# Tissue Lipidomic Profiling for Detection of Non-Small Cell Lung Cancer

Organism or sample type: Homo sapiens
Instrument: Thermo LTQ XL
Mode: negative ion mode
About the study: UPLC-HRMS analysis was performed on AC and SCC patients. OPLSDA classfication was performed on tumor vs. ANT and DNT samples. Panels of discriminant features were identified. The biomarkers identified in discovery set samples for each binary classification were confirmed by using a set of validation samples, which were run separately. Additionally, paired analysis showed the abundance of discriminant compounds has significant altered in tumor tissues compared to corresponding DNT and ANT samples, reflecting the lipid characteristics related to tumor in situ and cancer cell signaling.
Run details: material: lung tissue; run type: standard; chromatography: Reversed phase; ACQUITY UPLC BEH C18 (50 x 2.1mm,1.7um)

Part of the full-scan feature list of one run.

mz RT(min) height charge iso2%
225.0615 10.24 3.4e4 - -
262.9787 10.24 2.9e4 - -
366.9403 10.24 2.4e4 - -
195.0504 10.24 2.2e4 - -
471.0778 10.24 2.1e4 - -
547.0479 10.24 2.1e4 - -
369.1214 10.26 3.7e4 - -
442.9976 10.26 2.8e4 - -
827.5909 10.26 2.7e4 - -
182.9207 10.26 2.6e4 - -
143.0704 10.26 2.5e4 - -
353.2008 10.26 2.2e4 - -
325.9560 10.26 2.2e4 - -
301.0853 10.26 1.9e4 - -
327.0713 10.26 1.8e4 - -
173.0350 10.28 2.8e4 - -
221.1545 10.28 2.7e4 - -
222.0418 10.28 2.4e4 - -
186.1130 10.28 2.4e4 - -
170.0463 10.28 2.2e4 - -
177.0186 10.28 2.1e4 - -
396.1127 10.28 2.1e4 - -
558.9240 10.28 2.0e4 - -
113.0171 10.30 3.6e4 - -
160.0145 10.30 2.5e4 - -
175.0506 10.30 2.3e4 - -
193.0512 10.32 2.9e4 - -
607.0434 10.32 2.6e4 - -
415.9254 10.32 2.6e4 - -
343.1246 10.32 2.6e4 - -
111.0188 10.32 2.5e4 - -
310.1321 10.32 2.2e4 - -
336.0728 10.32 2.0e4 - -
487.0269 10.34 3.2e4 - -
198.0668 10.34 3.0e4 - -
112.9898 10.34 2.9e4 - -
294.1797 10.34 2.8e4 - -
249.0784 10.34 2.8e4 - -
259.9339 10.34 2.6e4 - -
212.0462 10.34 2.3e4 - -
368.8901 10.34 2.2e4 - -
181.0623 10.36 5.1e4 - -
228.0806 10.36 4.4e4 - -
223.7981 10.36 3.7e4 - -
185.0351 10.36 2.6e4 - -
124.9981 10.36 2.6e4 - -
151.0504 10.36 2.5e4 - -
437.0419 10.36 2.4e4 - -
170.0716 10.36 2.1e4 - -
143.0350 10.38 3.6e4 - -
219.0089 10.38 3.1e4 - -
200.0462 10.38 3.0e4 - -
250.9649 10.38 2.9e4 - -
367.2648 10.38 2.8e4 - -
234.1581 10.38 2.8e4 - -
100.9323 10.38 2.6e4 - -
135.0441 10.38 2.6e4 - -
291.0342 10.38 2.5e4 - -
134.8936 10.38 2.5e4 - -
331.9729 10.38 2.5e4 - -
924.9800 10.38 2.4e4 - -
130.9914 10.38 2.3e4 - -
308.0407 10.38 2.2e4 - -
357.9530 10.40 3.2e4 - -
124.0141 10.40 2.8e4 - -
439.0768 10.40 2.3e4 - -
201.1128 10.40 2.0e4 - -
974.9777 10.42 3.6e4 - -
235.0627 10.42 3.4e4 - -
258.9516 10.42 2.6e4 - -
298.9578 10.42 2.1e4 - -
154.0402 10.44 3.7e4 - -
117.0545 10.44 2.4e4 - -
353.9550 10.46 3.0e4 - -
220.0625 10.46 2.9e4 - -
297.2440 10.46 2.3e4 - -
221.0822 10.46 2.2e4 - -
164.8948 10.48 3.7e4 - -
561.0366 10.48 2.3e4 - -
677.5456 10.48 2.2e4 - -
683.1208 10.48 1.9e4 - -
155.8733 10.50 4.3e4 - -
700.9092 10.50 3.9e4 - -
112.9517 10.50 3.1e4 - -
224.0575 10.50 3.0e4 - -
157.0861 10.50 2.6e4 - -
215.0572 10.50 2.4e4 - -
225.0777 10.50 2.3e4 - -
130.0499 10.50 2.3e4 - -
198.9413 10.50 2.2e4 - -
176.0346 10.50 2.1e4 - -
198.0411 10.50 2.0e4 - -
537.1080 10.52 4.0e4 - -
539.0539 10.52 3.8e4 - -
296.9480 10.52 3.4e4 - -
166.0501 10.52 2.8e4 - -
193.0295 10.52 2.4e4 - -
134.0461 10.52 2.2e4 - -
326.1881 10.52 2.2e4 - -
181.0046 10.52 2.2e4 - -
202.0618 10.52 2.0e4 - -
181.0624 10.54 4.3e4 - -
341.0496 10.54 3.8e4 - -
184.8891 10.54 3.4e4 - -
683.2259 10.54 3.2e4 - -
124.0029 10.54 3.0e4 - -
507.1122 10.54 2.5e4 - -
167.9850 10.54 2.2e4 - -
134.0237 10.54 2.0e4 - -
170.0464 10.54 1.8e4 - -
647.0636 10.54 1.7e4 - -
187.0255 10.56 2.9e4 - -
187.0373 10.56 2.6e4 - -
192.8899 10.56 2.5e4 - -
381.0874 10.56 2.0e4 - -
298.0039 10.58 3.7e4 - -
135.9700 10.58 3.2e4 - -
221.8003 10.58 2.6e4 - -
310.0897 10.58 2.6e4 - -
178.0615 10.58 1.9e4 - -
160.0145 10.60 3.0e4 - -
455.0622 10.60 2.8e4 - -
171.1019 10.60 2.8e4 - -
196.0511 10.60 2.6e4 - -
191.0349 10.60 1.9e4 - -
158.0716 10.60 1.7e4 - -
355.9528 10.61 3.9e4 - -
326.8661 10.61 3.7e4 - -
121.0032 10.61 3.4e4 - -
439.0766 10.61 3.3e4 - -
153.0184 10.61 3.0e4 - -
201.9404 10.61 2.8e4 - -
180.0299 10.61 2.8e4 - -
366.9405 10.61 2.4e4 - -
368.8901 10.61 2.1e4 - -
174.0013 10.63 4.3e4 - -
607.0430 10.63 2.9e4 - -
195.0503 10.63 2.2e4 - -
198.9663 10.63 2.1e4 - -
271.2284 10.65 2.9e4 - -
208.0624 10.65 2.9e4 - -
175.9588 10.65 2.8e4 - -
135.0302 10.65 2.8e4 - -
166.0138 10.65 2.7e4 - -
165.0298 10.65 2.4e4 - -
127.0376 10.65 2.4e4 - -
142.0499 10.65 2.2e4 - -
175.0142 10.65 2.1e4 - -
170.0716 10.65 2.0e4 - -
112.9980 10.67 4.0e4 - -
409.0846 10.67 2.5e4 - -
222.0783 10.67 1.9e4 - -
325.9559 10.69 2.8e4 - -
707.1840 10.69 2.3e4 - -
297.0102 10.69 1.9e4 - -
152.0636 10.71 2.9e4 - -
225.0614 10.71 2.8e4 - -
232.9147 10.71 2.7e4 - -
258.9517 10.71 2.5e4 - -
308.0407 10.71 2.5e4 - -
286.9702 10.71 2.3e4 - -
201.0414 10.71 2.2e4 - -
111.0188 10.71 2.1e4 - -
143.0347 10.73 4.1e4 - -
221.0823 10.73 3.5e4 - -
125.8989 10.73 3.2e4 - -
545.0696 10.73 2.7e4 - -
138.8591 10.73 2.5e4 - -
223.0457 10.73 2.1e4 - -
342.1293 10.73 2.0e4 - -
170.0464 10.75 3.0e4 - -
182.9880 10.75 2.8e4 - -
143.0704 10.75 2.6e4 - -
471.0667 10.77 5.0e4 - -
157.0399 10.77 3.4e4 - -
255.0726 10.77 2.8e4 - -
427.1300 10.77 2.3e4 - -
306.9381 10.77 2.2e4 - -
191.0568 10.79 3.0e4 - -
211.8823 10.79 2.9e4 - -
252.0389 10.79 2.7e4 - -
290.0397 10.79 2.5e4 - -
440.8893 10.79 2.4e4 - -
294.9527 10.79 2.1e4 - -
213.0416 10.79 2.1e4 - -
193.0514 10.79 2.0e4 - -
159.9748 10.79 1.8e4 - -
362.9416 10.81 2.9e4 - -
215.0571 10.81 2.8e4 - -
222.0419 10.81 2.1e4 - -
257.8421 10.81 1.9e4 - -
202.0617 10.81 1.6e4 - -
145.0497 10.83 5.2e4 - -
163.0506 10.83 3.6e4 - -
507.1123 10.83 2.8e4 - -
127.0382 10.83 2.8e4 - -
307.1456 10.83 2.7e4 - -
135.9699 10.83 2.3e4 - -
442.9979 10.83 2.2e4 - -
216.0067 10.83 2.1e4 - -
259.9340 10.85 3.6e4 - -
189.0412 10.85 3.5e4 - -
147.0298 10.85 3.4e4 - -
173.0350 10.85 3.1e4 - -
193.0293 10.85 2.8e4 - -
366.9406 10.85 2.4e4 - -
210.0498 10.85 2.1e4 - -
157.0862 10.85 1.7e4 - -
154.0402 10.87 3.7e4 - -
149.0235 10.87 3.2e4 - -
241.0930 10.87 2.8e4 - -
208.0625 10.87 2.6e4 - -
210.0780 10.87 2.1e4 - -
118.0035 10.89 4.9e4 - -
181.0624 10.89 4.8e4 - -
295.0477 10.89 4.0e4 - -
198.9412 10.89 3.0e4 - -
205.0252 10.89 3.0e4 - -
607.0432 10.89 3.0e4 - -
134.8936 10.89 2.7e4 - -
212.9105 10.89 2.7e4 - -
167.9027 10.89 2.6e4 - -
153.0184 10.89 2.4e4 - -
415.9253 10.89 2.3e4 - -
166.0501 10.89 2.2e4 - -
111.0188 10.91 3.2e4 - -
524.0932 10.91 2.7e4 - -
102.9555 10.91 2.3e4 - -
163.0392 10.91 2.2e4 - -
144.0657 10.91 1.9e4 - -
145.0508 10.93 5.8e4 - -
195.0304 10.93 2.3e4 - -
226.9659 10.93 2.2e4 - -
340.2038 10.93 2.2e4 - -
117.0545 10.93 1.9e4 - -
182.9541 10.95 2.8e4 - -
214.0256 10.95 1.8e4 - -
167.9850 10.95 1.6e4 - -
591.0779 10.97 3.2e4 - -
112.9516 10.97 2.9e4 - -
453.0869 10.97 2.8e4 - -
225.0360 10.97 2.5e4 - -
357.9531 10.97 2.0e4 - -
175.9588 10.99 3.0e4 - -
298.9576 10.99 3.0e4 - -
198.0780 10.99 2.1e4 - -
209.0823 10.99 1.8e4 - -
143.0351 11.01 4.2e4 - -
181.0812 11.01 3.2e4 - -
515.0580 11.01 2.9e4 - -
728.5332 11.01 2.6e4 - -
427.1295 11.01 2.4e4 - -
505.0992 11.01 2.4e4 - -
179.0708 11.01 2.1e4 - -
139.0503 11.01 1.8e4 - -
302.8199 11.03 3.4e4 - -
190.0616 11.03 3.2e4 - -
178.9930 11.03 2.7e4 - -
217.8357 11.03 2.2e4 - -
273.0610 11.03 2.2e4 - -
158.0715 11.03 2.1e4 - -
203.0601 11.03 2.1e4 - -
181.0628 11.05 5.2e4 - -
539.0530 11.05 3.3e4 - -
170.0716 11.05 2.6e4 - -
300.9025 11.05 2.2e4 - -
175.0142 11.05 2.0e4 - -
135.9699 11.05 1.6e4 - -
188.8871 11.07 3.6e4 - -
307.1456 11.07 2.9e4 - -
187.0508 11.07 2.7e4 - -
129.0124 11.07 2.3e4 - -
373.1416 11.07 1.9e4 - -
166.0403 11.09 2.2e4 - -
181.0048 11.09 2.1e4 - -
170.0463 11.09 1.9e4 - -
112.9516 11.10 3.6e4 - -
234.1580 11.10 3.0e4 - -
151.0504 11.10 3.0e4 - -
196.0281 11.10 1.9e4 - -
135.0553 11.12 4.0e4 - -
327.0715 11.12 3.0e4 - -
545.0697 11.12 2.9e4 - -
452.9241 11.12 2.6e4 - -
190.0253 11.12 2.5e4 - -
169.0862 11.12 2.2e4 - -
325.9559 11.14 2.6e4 - -
206.0467 11.14 2.5e4 - -
297.0101 11.14 2.0e4 - -
258.9517 11.16 3.2e4 - -
205.9184 11.16 2.9e4 - -
164.8948 11.16 2.7e4 - -
393.9433 11.16 2.0e4 - -
295.0132 11.18 4.0e4 - -
271.2283 11.18 3.6e4 - -
216.0072 11.18 3.2e4 - -
171.1020 11.18 2.6e4 - -
298.9575 11.18 2.5e4 - -
134.0461 11.18 2.5e4 - -
310.1320 11.18 2.4e4 - -
138.8591 11.18 2.3e4 - -
795.5644 11.18 1.8e4 - -
199.8493 11.20 3.7e4 - -
309.1746 11.20 3.3e4 - -
180.0297 11.20 3.1e4 - -
271.9574 11.20 3.0e4 - -
153.0185 11.20 2.7e4 - -
683.1223 11.20 2.7e4 - -
187.0255 11.20 2.5e4 - -
252.0389 11.20 2.3e4 - -
206.0715 11.20 2.2e4 - -
201.0775 11.20 1.9e4 - -
135.0301 11.20 1.9e4 - -
223.7981 11.22 3.7e4 - -
152.0637 11.22 3.0e4 - -
173.0350 11.22 2.7e4 - -
290.0397 11.22 2.1e4 - -
311.2023 11.22 1.7e4 - -
295.0824 11.26 3.7e4 - -
163.0393 11.26 3.6e4 - -
707.1844 11.26 3.0e4 - -
182.9880 11.26 2.8e4 - -
221.1544 11.26 2.3e4 - -
198.9662 11.26 2.0e4 - -
435.0763 11.28 3.3e4 - -
226.9660 11.28 2.9e4 - -
193.0513 11.28 2.9e4 - -
539.0547 11.28 2.9e4 - -
280.9896 11.28 2.7e4 - -
266.0398 11.28 2.5e4 - -
118.0286 11.30 3.4e4 - -
191.0351 11.30 2.6e4 - -
175.0143 11.30 2.3e4 - -
255.0724 11.30 2.2e4 - -
198.0409 11.30 2.0e4 - -
212.9106 11.32 3.0e4 - -
125.0345 11.32 2.7e4 - -
323.0601 11.32 2.5e4 - -
191.0568 11.32 2.5e4 - -
168.9886 11.32 2.2e4 - -
127.0369 11.32 1.8e4 - -
249.0784 11.34 2.7e4 - -
135.0441 11.34 2.6e4 - -
396.1128 11.34 2.6e4 - -
294.9533 11.34 2.6e4 - -
249.1148 11.34 1.7e4 - -
253.0929 11.34 1.7e4 - -
143.0351 11.36 4.4e4 - -
181.0624 11.36 4.4e4 - -
184.8891 11.36 3.0e4 - -
199.8492 11.36 2.7e4 - -
262.9786 11.36 2.6e4 - -
455.0620 11.38 3.3e4 - -
160.0144 11.38 3.3e4 - -
232.9147 11.38 3.1e4 - -
187.0373 11.38 2.9e4 - -
178.9930 11.38 2.8e4 - -
208.0622 11.38 2.7e4 - -
124.0393 11.38 2.6e4 - -
307.1456 11.38 2.4e4 - -
178.0615 11.38 2.4e4 - -
178.9482 11.38 1.8e4 - -
306.9383 11.40 3.5e4 - -
124.0029 11.40 2.8e4 - -
363.0102 11.40 2.7e4 - -
357.0990 11.40 2.5e4 - -
189.0412 11.40 2.5e4 - -
327.0714 11.40 2.1e4 - -
724.9114 11.42 3.2e4 - -
116.0341 11.42 3.1e4 - -
150.0300 11.42 2.9e4 - -
224.0575 11.42 2.7e4 - -
201.0413 11.42 2.4e4 - -
159.9748 11.42 2.3e4 - -
143.0354 11.44 5.8e4 - -
219.0514 11.44 3.1e4 - -
187.0144 11.44 3.0e4 - -
515.0579 11.44 2.9e4 - -
143.0704 11.44 2.7e4 - -
170.0716 11.44 2.7e4 - -
333.9384 11.44 2.6e4 - -
168.0560 11.44 2.5e4 - -
255.9295 11.44 2.0e4 - -
171.8335 11.46 4.7e4 - -
159.0192 11.46 3.1e4 - -
256.9620 11.46 2.4e4 - -
213.1131 11.46 2.3e4 - -
255.0723 11.46 2.0e4 - -
117.0197 11.46 2.0e4 - -
230.9558 11.46 1.9e4 - -
369.1214 11.48 2.7e4 - -
219.0090 11.48 2.4e4 - -
196.0511 11.48 2.1e4 - -
196.9100 11.48 2.0e4 - -
257.9683 11.48 1.8e4 - -
143.0241 11.50 4.5e4 - -
539.0543 11.50 3.9e4 - -
235.0628 11.50 3.7e4 - -
175.0507 11.50 2.8e4 - -
212.0574 11.50 2.8e4 - -
